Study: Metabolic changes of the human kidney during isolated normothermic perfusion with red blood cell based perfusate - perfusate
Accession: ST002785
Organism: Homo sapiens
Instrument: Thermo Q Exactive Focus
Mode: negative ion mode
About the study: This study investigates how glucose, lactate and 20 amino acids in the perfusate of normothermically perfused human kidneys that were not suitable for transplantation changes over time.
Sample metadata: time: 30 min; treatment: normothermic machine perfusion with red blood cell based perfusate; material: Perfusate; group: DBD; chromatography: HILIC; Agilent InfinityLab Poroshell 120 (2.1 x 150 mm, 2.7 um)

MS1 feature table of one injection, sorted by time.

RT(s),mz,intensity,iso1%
234,112.021,4.3e4,-
234,134.854,3.9e4,-
234,119.986,4.5e4,-
234,263.817,3.7e4,-
235,257.820,4.4e4,-
235,235.864,3.3e4,-
235,255.822,4.4e4,-
235,155.865,4.1e4,-
236,110.036,4.2e4,-
237,153.868,5.7e4,-
240,177.905,7.7e4,-
241,113.048,1.8e5,-
241,172.073,1.3e5,-
242,179.902,5.1e4,-
242,114.056,5.3e4,-
243,117.056,1.5e5,-
244,121.944,1.6e5,-
244,112.020,4.6e4,-
244,134.854,3.7e4,-
245,211.977,1.3e5,-
245,174.887,6.0e4,-
245,158.057,3.2e4,-
245,181.072,5.4e4,-
245,105.019,3.5e4,-
248,133.050,1.7e5,-
251,105.019,4.4e4,-
251,171.052,3.2e4,-
252,432.151,1.0e5,23
252,407.033,6.0e4,-
252,105.019,3.9e4,-
256,179.054,3.0e5,-
256,330.918,9.4e4,29
259,134.061,5.9e4,-
260,316.890,5.2e4,24
260,204.924,3.5e4,-
261,148.007,7.8e4,-
261,277.976,4.1e4,-
262,241.046,1.1e5,-
263,232.028,4.0e4,-
263,236.009,4.5e4,-
264,85.999,1.1e5,-
265,167.837,3.7e4,-
265,105.019,4.2e4,-
265,239.092,3.3e4,-
267,96.986,1.0e5,-
267,138.056,5.0e4,-
269,99.006,4.1e4,-
270,305.047,3.6e4,-
273,146.028,2.8e5,-
273,105.019,3.7e4,-
274,176.983,3.8e4,-
275,140.986,6.3e4,-
277,94.980,2.8e5,-
278,223.082,1.3e5,-
279,105.019,3.6e4,-
279,306.058,3.6e4,-
280,272.090,3.8e4,-
281,127.001,1.4e5,-
281,105.019,3.7e4,-
283,226.057,3.4e4,-
285,123.056,2.3e5,-
285,243.062,1.1e5,-
285,89.002,5.1e4,-
286,210.088,1.4e5,-
286,105.019,4.2e4,-
287,89.046,4.7e4,-
290,176.002,5.7e4,-
290,105.019,4.1e4,-
291,254.015,3.4e4,-
291,181.050,8.1e4,-
292,127.001,1.3e5,-
292,330.069,7.2e4,-
292,105.019,3.4e4,-
293,269.080,3.3e4,-
294,332.084,4.7e4,-
294,195.906,1.6e5,-
294,89.047,5.3e4,-
294,105.019,3.7e4,-
296,143.035,5.2e4,-
297,89.047,6.1e4,-
297,105.019,3.5e4,-
298,89.002,7.2e4,-
300,137.024,5.6e4,-
302,89.047,8.7e4,-
302,89.001,9.1e4,-
302,192.058,3.4e4,-
302,92.010,3.9e4,-
303,92.058,4.0e4,-
303,147.066,1.2e5,-
303,192.058,3.9e4,-
306,89.002,1.1e5,-
306,131.061,5.1e4,-
307,192.911,6.1e4,-
308,221.104,2.1e5,-
308,115.040,1.2e5,-
308,150.075,4.8e4,-
308,89.001,1.3e5,-
308,255.098,4.0e4,-
309,118.927,4.2e4,-
310,92.010,6.2e4,-
310,89.047,1.4e5,-
311,115.021,1.2e5,-
311,158.956,9.6e4,-
311,196.903,4.4e4,-
311,333.131,4.3e4,-
311,235.120,6.3e4,-
312,89.047,1.6e5,-
312,92.058,6.8e4,-
314,145.050,5.8e4,-
315,89.001,1.6e5,-
316,89.047,2.0e5,-
316,248.080,3.9e4,-
316,193.854,4.6e4,-
316,217.854,4.1e4,-
318,319.152,5.6e4,-
318,89.048,1.8e5,-
318,92.058,9.6e4,-
318,163.008,5.1e4,-
320,89.048,1.6e5,-
320,227.032,3.2e4,-
320,118.927,4.6e4,-
321,89.046,2.4e5,-
321,189.040,3.3e4,-
321,191.062,3.2e4,-
321,185.154,4.1e4,-
321,323.057,3.4e4,-
321,152.054,3.3e4,-
322,92.011,1.1e5,-
322,162.913,5.0e4,-
322,89.001,2.4e5,-
322,89.047,2.3e5,-
322,141.924,5.4e4,-
322,174.040,3.6e4,-
323,92.010,9.8e4,-
323,183.934,7.7e4,-
323,194.093,6.5e4,-
323,246.978,4.5e4,-
323,89.046,2.5e5,-
323,171.066,3.2e4,-
324,118.926,4.1e4,-
324,161.108,1.2e5,-
324,118.005,4.7e4,-
324,139.016,3.4e4,-
324,191.062,4.4e4,-
324,215.074,3.7e4,-
324,186.975,3.5e4,-
324,378.106,3.3e4,-
325,92.011,9.8e4,-
325,172.088,1.3e5,-
325,287.989,7.7e4,-
325,346.944,3.3e4,-
326,189.861,1.3e5,-
327,175.124,7.9e4,-
327,192.058,1.8e5,-
327,201.122,1.0e5,-
327,220.022,6.6e4,-
327,89.047,2.7e5,-
327,191.858,9.6e4,-
327,156.012,4.8e4,-
327,129.019,3.5e4,-
328,89.001,2.2e5,-
328,202.041,9.6e4,-
328,215.138,5.7e4,-
328,92.010,1.3e5,-
328,181.063,1.0e5,-
328,217.012,7.9e4,-
328,147.056,4.6e4,-
329,89.002,3.0e5,-
329,183.069,8.7e4,-
329,90.019,7.1e4,-
329,194.993,3.5e4,-
329,149.108,2.6e5,-
329,188.949,2.4e5,-
329,115.921,1.7e5,-
329,92.058,1.1e5,-
329,199.998,3.7e4,-
329,92.011,1.1e5,-
329,126.998,4.2e4,-
330,207.058,2.0e5,12
330,180.059,1.7e5,-
330,313.051,4.0e4,-
330,118.927,3.5e4,-
330,214.946,8.8e4,-
331,221.012,1.4e5,-
331,253.119,7.2e4,-
331,150.002,3.3e4,-
331,158.046,3.2e4,-
331,89.047,2.7e5,-
331,186.975,3.4e4,-
331,167.837,1.3e5,-
332,191.062,5.1e4,-
332,224.104,4.1e4,-
332,118.927,3.6e4,-
332,148.980,1.3e5,-
332,172.031,7.0e4,-
332,195.066,3.9e4,-
332,288.986,2.7e5,-
332,224.022,1.2e5,-
332,251.115,6.9e4,-
332,290.999,4.1e4,-
